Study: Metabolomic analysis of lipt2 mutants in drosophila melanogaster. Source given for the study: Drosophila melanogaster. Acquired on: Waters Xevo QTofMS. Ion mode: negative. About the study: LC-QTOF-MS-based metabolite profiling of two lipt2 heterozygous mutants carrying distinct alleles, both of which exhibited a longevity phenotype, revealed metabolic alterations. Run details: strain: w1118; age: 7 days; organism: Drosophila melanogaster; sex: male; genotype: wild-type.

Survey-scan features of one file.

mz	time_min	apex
96.968	13.13	2.3e1
142.020	13.17	2.6e1
299.233	13.24	1.9e1
318.906	13.29	2.1e1
143.107	13.32	7.1e1
242.174	13.34	6.9e1
142.973	13.38	3.0e1
182.987	13.50	1.7e1
142.974	13.59	2.9e1
142.021	13.69	2.8e1
268.978	13.69	1.6e1
187.133	13.73	1.1e3
143.106	13.73	1.0e2
193.086	13.81	1.4e3
182.986	13.87	3.0e1
89.024	13.89	2.1e1
239.061	13.90	1.9e2
119.035	13.91	5.5e1
130.942	13.92	1.9e1
397.309	13.95	3.5e2
383.293	13.95	3.4e2
373.263	13.95	3.2e2
142.021	13.95	2.5e1
297.222	14.01	4.5e1
318.984	14.02	2.1e1
182.991	14.06	3.5e1
511.096	14.06	2.3e1
474.231	14.08	2.5e1
375.269	14.09	2.2e1
213.149	14.11	4.0e2
157.122	14.12	2.2e2
329.234	14.12	6.0e1
473.218	14.17	1.2e3
412.967	14.17	6.3e1
450.174	14.17	4.7e1
565.077	14.17	4.4e1
368.975	14.17	3.9e1
459.203	14.18	5.0e2
324.177	14.18	2.1e1
128.959	14.18	1.7e1
371.244	14.19	1.5e2
277.145	14.19	1.2e2
420.292	14.19	6.7e1
142.018	14.19	2.5e1
629.105	14.22	1.9e1
347.185	14.23	3.3e1
352.216	14.24	1.1e2
328.211	14.25	4.4e3
428.141	14.25	9.7e1
183.139	14.27	5.5e1
171.138	14.29	2.3e2
387.276	14.29	4.3e1
286.201	14.29	3.3e1
313.080	14.30	1.1e2
299.232	14.31	7.7e1
420.292	14.31	4.3e1
354.228	14.33	1.5e3
156.993	14.33	2.3e1
362.245	14.37	1.7e2
182.987	14.37	4.3e1
269.211	14.37	3.7e1
185.156	14.40	3.7e1
197.153	14.40	3.1e1
714.500	14.41	1.6e2
356.243	14.43	3.6e3
342.230	14.43	4.7e2
456.171	14.43	2.3e2
182.990	14.43	3.4e1
297.242	14.45	1.3e3
333.221	14.45	1.2e2
407.260	14.45	1.0e2
382.260	14.46	8.3e2
165.041	14.46	3.3e1
142.021	14.46	2.4e1
569.276	14.47	2.1e2
370.259	14.48	5.5e1
128.949	14.48	4.0e1
182.986	14.48	3.1e1
368.247	14.48	2.0e1
199.169	14.50	2.8e3
205.160	14.50	3.4e2
267.160	14.50	5.6e1
98.938	14.50	3.8e1
132.943	14.50	3.2e1
102.934	14.50	2.8e1
408.275	14.51	1.6e3
441.253	14.51	9.4e1
281.174	14.51	4.0e1
200.858	14.51	3.5e1
595.289	14.52	2.6e2
299.253	14.52	4.1e1
325.184	14.53	1.4e2
449.305	14.54	4.5e2
459.332	14.54	3.8e2
473.350	14.54	3.7e2
384.277	14.55	6.2e2
225.184	14.55	1.9e2
391.287	14.55	2.2e1
213.186	14.57	5.3e1
298.242	14.57	3.1e1
